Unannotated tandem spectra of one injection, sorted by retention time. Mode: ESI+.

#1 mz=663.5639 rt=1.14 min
247.866:6 336.101:6 480.864:5 495.292:24 496.195:27 500.522:10 533.459:6 534.960:5 549.084:6 549.338:6 551.248:83 552.255:41 553.301:8 584.303:5 600.611:8 607.297:100 607.548:6 608.207:15 608.401:6 609.489:5 616.772:7 655.867:9

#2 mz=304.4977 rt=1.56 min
112.933:18 174.178:16 183.116:11 192.100:19 227.085:12 230.227:11 230.959:14 232.084:11 238.096:53 241.140:12 243.026:15 252.959:10 256.007:13 271.897:11 273.026:54 274.039:100 275.010:11 281.117:13 282.053:12 285.034:33 285.224:19 285.900:12

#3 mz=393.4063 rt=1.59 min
149.051:24 182.990:11 187.116:14 199.141:24 200.118:21 241.022:13 252.803:14 267.238:13 268.097:100 268.251:20 269.121:30 279.240:12 281.172:34 293.061:22 314.366:28 323.141:17 335.097:30 348.147:12 371.928:16 375.839:24 376.324:31 377.228:67

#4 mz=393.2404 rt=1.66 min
135.105:22 149.015:32 161.109:31 211.108:22 251.072:34 256.993:40 261.803:22 267.171:41 268.162:100 269.107:58 281.022:33 283.141:35 335.124:34 337.965:25 348.026:17 349.093:30 353.101:19 363.053:21 369.679:19 370.874:18 375.249:26 377.411:20

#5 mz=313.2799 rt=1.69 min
123.065:60 131.147:26 136.967:25 198.104:28 211.871:31 221.272:47 227.076:30 229.097:25 239.160:49 240.255:44 243.242:26 245.303:27 257.098:34 267.215:100 271.022:34 277.219:42 279.210:27 283.054:26 295.085:58 295.327:30 295.769:26 297.075:49

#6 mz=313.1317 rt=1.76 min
145.115:35 159.106:48 172.076:34 177.084:46 205.055:50 211.977:38 238.959:47 239.191:62 243.268:46 252.019:32 253.133:34 259.116:31 266.085:29 268.090:30 269.181:30 271.178:36 280.022:37 290.773:74 294.177:33 295.076:100 296.151:32 297.139:68

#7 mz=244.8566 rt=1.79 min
120.061:30 127.116:8 171.025:7 183.082:8 185.998:6 189.022:6 197.109:11 199.128:28 201.078:36 202.841:7 209.103:10 211.053:14 215.082:100 216.116:20 216.272:7 217.036:14 225.015:37 225.202:8 226.188:6 227.126:20 228.977:7 243.147:7

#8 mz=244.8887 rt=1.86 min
112.928:8 120.082:34 152.928:10 161.021:7 185.169:19 186.211:20 187.012:24 187.998:13 188.152:10 197.115:8 199.033:28 200.133:12 201.064:97 209.025:7 215.105:100 216.023:29 217.031:6 217.213:11 226.137:34 227.168:33 228.947:17 240.866:16

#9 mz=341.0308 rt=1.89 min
111.037:19 123.118:14 139.082:16 156.973:25 163.179:30 174.143:21 175.022:15 183.022:16 194.209:15 253.892:21 263.147:15 265.172:16 279.209:14 280.234:14 297.194:22 298.090:28 311.077:21 320.946:26 322.056:100 322.923:24 324.209:28 329.991:22

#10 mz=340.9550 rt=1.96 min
145.141:25 150.995:27 159.177:24 198.022:30 212.209:28 230.959:28 239.147:58 242.147:27 242.960:25 247.264:33 265.178:25 267.135:29 280.959:30 297.126:66 297.795:55 313.147:46 321.171:95 321.998:100 322.208:58 323.099:24 323.341:90 324.959:27

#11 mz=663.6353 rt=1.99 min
495.302:28 496.356:15 497.225:11 549.228:11 551.268:100 552.209:26 552.392:12 553.340:10 572.053:4 600.115:4 600.860:6 607.309:84 607.637:5 608.366:23 615.703:6 616.874:5 624.805:4 625.745:4 626.902:6 635.274:7 643.845:5 645.615:7

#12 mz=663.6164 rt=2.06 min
369.335:9 423.397:8 480.022:9 495.223:62 496.207:32 549.304:9 551.254:84 551.455:16 551.962:7 552.380:55 593.428:8 596.022:8 599.129:6 599.815:8 607.376:100 608.315:25 608.482:10 610.636:7 625.402:7 628.272:7 643.822:8 644.729:7

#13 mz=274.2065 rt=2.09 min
107.116:8 142.990:11 144.062:72 168.990:12 213.022:7 214.989:7 225.022:38 227.053:60 228.991:21 230.960:17 233.022:8 241.866:51 242.064:91 242.164:25 243.116:43 245.139:34 254.186:48 255.140:100 256.030:43 256.989:40 258.178:11 271.803:12

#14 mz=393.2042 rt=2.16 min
148.903:14 167.015:7 169.071:8 176.176:8 199.022:7 209.061:8 251.146:12 267.129:22 268.110:100 269.155:34 282.202:15 297.084:13 329.107:6 335.213:10 356.096:8 370.995:9 372.428:11 374.699:7 375.228:14 376.171:13 376.432:9 377.330:13

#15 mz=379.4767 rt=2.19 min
154.115:55 157.022:50 226.208:46 239.022:38 242.835:47 249.147:44 253.128:86 255.001:100 259.116:40 264.053:49 297.085:45 306.022:59 307.072:45 332.992:95 334.133:87 338.709:40 352.178:44 357.172:51 362.003:39 362.196:48 371.991:54 377.928:45

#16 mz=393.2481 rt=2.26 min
121.076:9 148.918:25 149.101:16 201.224:10 211.134:12 242.116:14 243.022:9 251.111:31 265.991:14 267.104:41 268.131:100 269.148:22 270.084:19 276.928:16 281.040:13 342.147:12 351.992:12 372.836:14 374.178:10 375.205:14 376.176:27 377.281:20

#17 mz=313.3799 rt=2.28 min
123.139:90 194.022:45 196.965:83 198.053:38 210.899:49 212.147:87 213.178:60 220.147:63 225.076:87 227.118:100 237.053:60 239.180:39 249.053:31 265.772:48 267.116:78 272.741:37 294.146:58 294.998:40 295.255:86 295.867:94 296.297:44 297.098:50

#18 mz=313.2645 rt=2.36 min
111.043:24 145.046:22 151.116:19 171.053:19 191.119:34 203.048:31 210.085:28 212.098:33 221.116:24 234.869:25 253.102:34 256.238:22 256.741:30 256.987:32 267.274:19 268.174:39 271.117:38 294.085:30 295.140:100 296.231:19 297.125:25 306.990:21

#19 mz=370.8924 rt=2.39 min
129.098:100 147.053:79 201.959:21 231.151:32 234.990:27 242.087:26 251.031:26 259.095:28 261.115:21 267.164:25 269.048:28 277.211:22 306.053:26 308.205:22 311.192:25 327.094:19 335.080:57 348.838:41 351.068:47 353.009:45 354.142:28 355.148:29

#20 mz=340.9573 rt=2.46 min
131.049:25 135.147:44 137.085:26 151.195:40 159.043:41 191.053:26 198.846:44 209.084:24 211.108:29 215.179:27 249.241:23 265.223:50 269.022:41 285.312:66 295.814:27 296.095:32 297.053:79 314.084:22 320.772:41 321.299:56 322.171:100 323.160:49

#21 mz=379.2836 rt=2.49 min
159.015:99 170.147:39 171.033:91 173.003:68 197.063:48 238.079:71 251.098:43 293.026:50 307.085:69 316.178:39 317.054:45 320.070:41 334.156:93 334.710:48 335.130:59 350.204:70 359.794:67 360.171:57 360.972:100 361.209:59 365.735:84 377.196:49

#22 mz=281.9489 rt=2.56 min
125.111:32 133.079:28 145.079:22 158.927:19 163.021:57 177.043:67 178.094:39 179.023:81 187.038:84 191.073:49 192.036:58 202.015:100 204.123:21 205.042:72 208.056:88 218.026:47 246.040:22 247.257:26 248.021:62 263.161:24 264.041:77 265.222:55

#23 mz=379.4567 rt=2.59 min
111.147:33 157.077:68 161.053:42 164.960:38 175.174:33 195.053:37 197.166:31 249.934:37 270.053:28 294.177:61 295.146:37 319.139:100 334.099:98 334.921:45 338.741:59 355.959:41 356.908:38 360.193:60 360.896:38 361.105:76 362.165:41 363.064:35

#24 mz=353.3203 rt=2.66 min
161.130:97 207.054:35 218.928:39 223.835:47 237.116:33 237.897:43 248.013:41 248.935:45 258.059:35 280.007:59 283.068:66 285.030:55 294.960:38 307.026:35 309.022:43 310.773:35 329.864:52 331.147:34 334.025:100 334.215:79 335.146:99 336.017:91

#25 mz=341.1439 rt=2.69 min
129.040:26 136.959:35 151.042:73 167.959:32 182.084:28 193.053:24 207.959:38 234.241:32 261.116:30 265.101:34 278.998:26 282.885:74 295.211:45 297.074:47 304.327:43 321.281:58 322.333:73 323.212:100 324.158:31 326.053:27 328.024:49 338.210:27

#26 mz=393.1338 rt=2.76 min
149.005:54 199.029:20 211.134:16 260.200:21 267.174:30 268.209:100 269.143:39 279.062:15 281.079:12 285.740:11 295.140:19 302.122:15 320.928:11 335.015:16 335.897:14 373.045:18 374.154:20 375.193:14 376.266:21 377.118:30 389.821:18 391.191:13

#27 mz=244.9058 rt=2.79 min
117.115:6 120.033:27 152.960:5 161.045:17 169.110:6 171.085:6 173.009:41 173.180:6 175.170:9 185.115:10 197.143:12 199.133:21 201.052:55 208.991:20 209.163:24 215.114:100 216.214:29 217.132:4 221.929:8 225.098:28 225.250:4 227.221:4

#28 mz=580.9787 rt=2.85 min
272.023:11 302.062:100 303.043:16

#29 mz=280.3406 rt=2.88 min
135.118:6 159.102:15 161.073:17 163.101:12 174.077:6 176.093:16 177.036:23 178.083:15 179.084:18 186.080:10 187.082:59 188.076:9 190.996:9 202.083:34 204.097:7 205.057:44 206.060:7 208.063:100 209.060:10 220.039:13 248.051:17 262.076:10

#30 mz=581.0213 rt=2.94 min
272.030:14 302.046:100 303.020:13 548.970:3

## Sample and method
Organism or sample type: Fungi
Instrument: amaZon X
Preparation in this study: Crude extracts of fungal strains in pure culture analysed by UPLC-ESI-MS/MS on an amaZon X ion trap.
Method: UPLC-ESI-MS/MS, amaZon X
Material: crude extract of pure fungal culture
Setting: root endosphere isolate
Data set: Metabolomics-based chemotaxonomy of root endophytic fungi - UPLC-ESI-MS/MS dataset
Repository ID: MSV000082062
